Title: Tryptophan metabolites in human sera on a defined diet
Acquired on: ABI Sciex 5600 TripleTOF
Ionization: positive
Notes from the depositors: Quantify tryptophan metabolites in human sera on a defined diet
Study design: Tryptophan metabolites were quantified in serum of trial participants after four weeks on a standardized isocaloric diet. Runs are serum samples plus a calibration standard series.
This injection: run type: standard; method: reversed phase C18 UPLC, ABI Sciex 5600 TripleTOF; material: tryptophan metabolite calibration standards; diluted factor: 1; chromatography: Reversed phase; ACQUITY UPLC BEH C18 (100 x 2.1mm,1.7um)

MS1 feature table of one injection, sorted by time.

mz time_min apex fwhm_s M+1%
181.952 10.85 1.1e2 41 -
137.145 10.85 1.0e2 16 -
323.188 10.85 1.0e2 9 -
99.052 10.85 9.7e1 122 -
309.206 10.85 5.8e1 21 -
305.195 10.89 1.9e2 23 -
181.141 10.89 1.5e2 9 -
237.177 10.89 1.1e2 9 -
128.082 10.89 1.1e2 23 -
383.343 10.89 1.1e2 32 -
153.110 10.89 9.1e1 16 -
161.115 10.89 8.5e1 28 -
154.982 10.89 7.6e1 32 -
239.263 10.89 6.9e1 30 -
253.172 10.89 5.9e1 16 -
127.089 10.89 5.3e1 23 -
96.669 10.89 5.2e1 28 -
98.069 10.89 5.1e1 23 -
102.964 10.93 2.3e2 11 -
137.077 10.93 2.3e2 11 -
122.976 10.93 2.3e2 34 -
149.108 10.93 2.2e2 101 -
279.191 10.93 2.2e2 16 -
187.078 10.93 2.1e2 14 -
163.128 10.93 2.0e2 18 -
355.153 10.93 1.9e2 25 -
201.096 10.93 1.9e2 18 -
157.101 10.93 1.9e2 28 -
217.028 10.93 1.7e2 18 -
101.950 10.93 1.6e2 21 -
224.096 10.93 1.4e2 9 -
221.142 10.93 1.4e2 14 -
275.191 10.93 1.4e2 21 -
116.983 10.93 1.3e2 32 -
225.144 10.93 1.3e2 9 -
126.066 10.93 1.1e2 32 -
101.069 10.93 1.1e2 28 -
171.166 10.93 1.1e2 18 -
87.950 10.93 1.1e2 23 -
151.092 10.93 1.1e2 14 -
83.945 10.93 1.1e2 67 -
111.054 10.93 1.1e2 41 -
148.949 10.93 1.0e2 9 -
155.087 10.93 9.7e1 11 -
217.183 10.93 9.5e1 9 -
200.099 10.93 9.1e1 18 -
183.158 10.93 8.7e1 18 -
178.142 10.93 8.6e1 32 -
393.351 10.93 8.5e1 18 -
104.965 10.93 7.7e1 37 -
196.934 10.93 7.5e1 18 -
86.103 10.93 5.5e1 14 -
138.992 10.96 2.3e2 16 -
213.136 10.96 2.2e2 23 -
165.110 10.96 1.4e2 32 -
116.938 10.96 6.4e1 18 -
207.160 10.96 6.2e1 18 -
97.073 10.96 5.8e1 28 -
371.365 11.00 2.3e2 14 -
243.915 11.00 2.2e2 23 -
241.133 11.00 2.2e2 25 -
162.014 11.00 1.8e2 46 -
187.082 11.00 1.8e2 16 -
309.242 11.00 1.7e2 14 -
137.074 11.00 1.7e2 18 -
128.982 11.00 1.7e2 71 -
235.122 11.00 1.6e2 21 -
253.210 11.00 1.6e2 18 -
219.922 11.00 1.4e2 25 -
142.099 11.00 1.3e2 11 -
131.130 11.00 1.2e2 51 -
176.990 11.00 1.2e2 37 -
151.939 11.00 1.2e2 21 -
279.152 11.00 1.2e2 18 -
170.109 11.00 1.0e2 28 -
267.153 11.00 9.7e1 21 -
69.017 11.00 9.0e1 23 -
118.947 11.00 8.6e1 23 -
105.079 11.00 5.1e1 37 -
172.115 11.04 1.1e2 37 -
253.940 11.04 7.2e1 41 -
80.946 11.04 4.6e1 64 -
275.925 11.16 2.0e2 18 -
235.126 11.16 1.4e2 32 -
295.191 11.16 1.2e2 37 -
197.175 11.16 1.2e2 14 -
132.016 11.16 1.1e2 53 -
135.130 11.16 8.8e1 60 -
247.922 11.16 7.3e1 23 -
133.042 11.19 7.0e1 28 -
178.178 11.19 7.0e1 14 -
193.181 11.19 5.8e1 16 -
175.996 11.23 2.3e2 9 -
185.005 11.23 2.2e2 11 -
261.140 11.23 2.2e2 14 -
301.179 11.23 2.1e2 16 -
209.140 11.23 2.0e2 11 -
101.951 11.23 2.0e2 44 -
125.106 11.23 1.8e2 11 -
129.065 11.23 1.8e2 83 -
172.011 11.23 1.7e2 16 -
251.156 11.23 1.7e2 9 -
268.135 11.23 1.6e2 14 -
197.102 11.23 1.6e2 18 -
371.151 11.23 1.6e2 11 -
229.241 11.23 1.6e2 18 -
183.097 11.23 1.6e2 28 -
270.310 11.23 1.5e2 37 -
199.193 11.23 1.5e2 21 -
139.053 11.23 1.5e2 37 -
193.936 11.23 1.5e2 14 -
160.979 11.23 1.5e2 51 -
174.098 11.23 1.4e2 9 -
144.079 11.23 1.4e2 9 -
155.097 11.23 1.4e2 23 -
182.982 11.23 1.4e2 30 -
158.136 11.23 1.3e2 16 -
193.106 11.23 1.3e2 32 -
195.195 11.23 1.2e2 28 -
265.172 11.23 1.2e2 14 -
181.142 11.23 1.2e2 23 -
177.076 11.23 1.1e2 21 -
139.089 11.23 9.2e1 55 -
137.977 11.23 9.2e1 14 -
105.043 11.23 8.0e1 32 -
261.156 11.27 1.9e2 18 -
99.957 11.27 1.8e2 16 -
85.001 11.27 1.6e2 64 -
100.084 11.27 1.1e2 78 -
262.889 11.27 9.8e1 41 -
74.065 11.27 8.7e1 117 -
245.913 11.27 8.6e1 18 -
81.058 11.27 7.7e1 136 -
115.086 11.27 6.4e1 37 -
291.191 11.27 5.9e1 41 -
80.003 11.27 5.8e1 32 -
197.137 11.27 4.5e1 18 -
60.085 11.27 3.6e1 23 -
199.117 11.31 2.3e2 23 -
127.052 11.31 1.6e2 34 -
84.952 11.31 1.5e2 64 -
108.971 11.31 1.5e2 23 -
129.983 11.31 1.4e2 41 -
123.111 11.31 1.4e2 25 -
267.188 11.31 1.1e2 18 -
156.120 11.31 9.8e1 23 -
170.115 11.31 8.8e1 34 -
156.059 11.31 8.4e1 48 -
86.948 11.31 5.7e1 41 -
277.175 11.31 5.6e1 14 -
171.098 11.35 1.3e2 85 -
171.166 11.35 1.0e2 39 -
141.997 11.35 7.4e1 51 -
240.121 11.35 7.2e1 34 -
143.096 11.35 6.8e1 23 -
138.069 11.35 6.6e1 30 -
70.070 11.35 5.0e1 18 -
218.137 11.39 1.6e2 25 -
153.070 11.39 1.1e2 92 -
98.993 11.39 1.1e2 44 -
146.948 11.39 8.7e1 23 -
131.064 11.39 6.9e1 11 -
98.068 11.39 6.8e1 25 -
154.982 11.39 6.0e1 21 -
135.093 11.42 2.1e2 14 -
107.095 11.42 1.7e2 21 -
87.946 11.42 1.4e2 14 -
57.938 11.42 8.6e1 83 -
178.180 11.42 6.7e1 18 -
211.158 11.42 6.5e1 16 -
116.081 11.42 4.9e1 28 -
100.941 11.50 8.6e1 39 -
161.114 11.50 6.2e1 23 -
72.086 11.50 5.8e1 80 -
185.118 11.54 1.9e2 14 -
132.078 11.54 1.4e2 76 -
157.138 11.54 1.2e2 14 -
141.083 11.54 1.0e2 69 -
118.949 11.54 9.3e1 18 -
114.066 11.54 6.1e1 21 -
61.011 11.58 1.2e2 69 -
75.951 11.58 9.3e1 80 -
183.095 11.58 8.4e1 21 -
240.223 11.58 8.0e1 23 -
120.091 11.62 1.1e2 18 -
113.071 11.62 7.9e1 71 -
180.156 11.65 2.3e2 12 -
91.062 11.65 1.9e2 39 -
186.242 11.65 8.1e1 74 -
96.052 11.65 6.2e1 85 -
122.092 11.65 5.9e1 46 -
209.962 11.65 5.7e1 18 -
177.111 11.65 5.3e1 28 -
70.996 11.73 2.3e2 37 -
178.141 11.73 9.0e1 37 -
195.195 11.73 6.0e1 23 -
105.079 11.73 4.5e1 23 -
184.905 11.77 1.3e2 124 -
135.130 11.77 1.1e2 12 -
245.915 11.77 8.8e1 14 -
